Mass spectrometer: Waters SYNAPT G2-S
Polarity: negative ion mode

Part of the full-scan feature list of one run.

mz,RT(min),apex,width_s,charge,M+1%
124.945,12.13,3.3e2,7,-,-
180.972,12.13,2.9e2,29,-,-
307.195,12.14,1.6e3,10,1,17
455.270,12.18,3.6e2,4,-,-
212.985,12.18,3.4e2,15,-,-
530.067,12.18,2.3e2,11,-,-
143.036,12.19,2.4e2,6,-,-
266.148,12.19,2.1e2,5,-,-
149.994,12.21,2.6e2,17,-,-
112.986,12.23,2.9e2,7,-,-
183.952,12.23,2.3e2,6,-,-
248.959,12.25,2.7e2,29,-,-
438.949,12.25,2.6e2,6,-,-
335.189,12.25,2.6e2,9,-,-
393.170,12.25,2.2e2,9,-,-
301.157,12.25,2.0e2,16,-,-
260.990,12.26,4.4e2,5,-,-
306.919,12.26,2.5e2,24,-,-
168.989,12.29,4.0e2,21,-,-
349.002,12.29,3.1e2,19,-,-
356.160,12.29,2.4e2,40,-,-
130.040,12.33,6.1e2,87,-,-
296.969,12.33,2.4e2,27,-,-
336.913,12.33,2.1e2,10,-,-
133.029,12.33,2.0e2,18,-,-
184.064,12.33,2.0e2,5,-,-
321.213,12.34,3.0e2,7,-,-
286.987,12.34,2.1e2,9,-,-
254.959,12.36,2.2e2,29,-,-
140.983,12.36,2.0e2,11,-,-
381.231,12.38,2.9e3,11,1,20
183.952,12.38,2.5e2,12,-,-
327.127,12.38,2.3e2,11,-,-
168.001,12.39,3.5e2,14,-,-
327.176,12.39,2.1e2,6,-,-
205.013,12.41,4.2e2,13,-,-
134.035,12.41,2.8e2,7,-,-
171.957,12.43,2.5e2,8,-,-
195.039,12.43,2.5e2,8,-,-
149.995,12.47,2.5e2,31,-,-
266.150,12.51,3.6e2,26,-,-
322.048,12.51,2.9e2,8,-,-
409.235,12.51,2.3e2,8,-,-
425.363,12.53,7.3e2,4,1,21
393.171,12.56,4.8e2,25,-,-
353.143,12.56,2.7e2,44,-,-
109.935,12.56,2.1e2,7,-,-
326.187,12.58,1.9e3,26,-,-
394.176,12.58,2.7e2,14,-,-
351.221,12.59,5.1e2,13,1,22
306.920,12.59,2.4e2,8,-,-
431.199,12.59,2.0e2,22,-,-
337.041,12.59,2.0e2,27,-,-
425.258,12.61,1.2e3,11,1,23
191.950,12.63,2.5e2,22,-,-
215.001,12.66,3.5e2,9,-,-
465.307,12.66,2.2e2,9,-,-
183.011,12.66,2.0e2,25,-,-
321.210,12.67,2.0e3,12,1,22
426.258,12.67,3.4e2,9,-,-
158.047,12.67,2.5e2,12,-,-
228.983,12.67,2.3e2,10,-,-
355.158,12.69,6.4e2,45,-,-
120.056,12.69,3.8e2,32,-,-
244.976,12.69,2.5e2,14,-,-
195.039,12.69,2.2e2,16,-,-
327.180,12.71,5.8e2,22,-,-
260.993,12.71,2.3e2,25,-,-
353.205,12.76,3.2e2,6,-,-
206.984,12.76,2.5e2,9,-,-
322.894,12.76,2.0e2,30,-,-
470.948,12.78,2.2e2,17,-,-
143.036,12.79,2.7e2,10,-,-
116.024,12.81,2.9e2,28,-,-
209.030,12.81,2.2e2,16,-,-
106.040,12.84,4.2e2,24,-,-
180.956,12.84,2.0e2,15,-,-
349.205,12.86,4.2e2,14,-,-
135.970,12.86,3.0e2,22,-,-
337.201,12.86,2.3e2,13,-,-
395.245,12.87,3.8e2,13,-,-
180.973,12.87,2.0e2,26,-,-
469.282,12.89,5.4e2,12,-,-
260.985,12.89,3.2e2,11,-,-
362.234,12.89,2.8e2,26,-,-
171.956,12.91,2.0e2,9,-,-
189.039,12.94,8.0e2,141,-,-
187.097,12.94,2.8e2,18,-,-
155.036,12.96,2.3e2,11,-,-
209.080,12.96,2.0e2,8,-,-
440.960,12.98,2.5e2,12,-,-
513.311,12.99,2.4e2,11,-,-
147.067,13.02,4.8e2,24,-,-
439.380,13.02,3.3e2,6,-,-
191.952,13.04,2.9e2,10,-,-
172.062,13.06,3.1e2,11,-,-
335.224,13.07,2.2e2,24,-,-
481.424,13.09,3.4e2,11,-,-
212.985,13.09,2.4e2,12,-,-
454.948,13.13,3.0e2,5,-,-
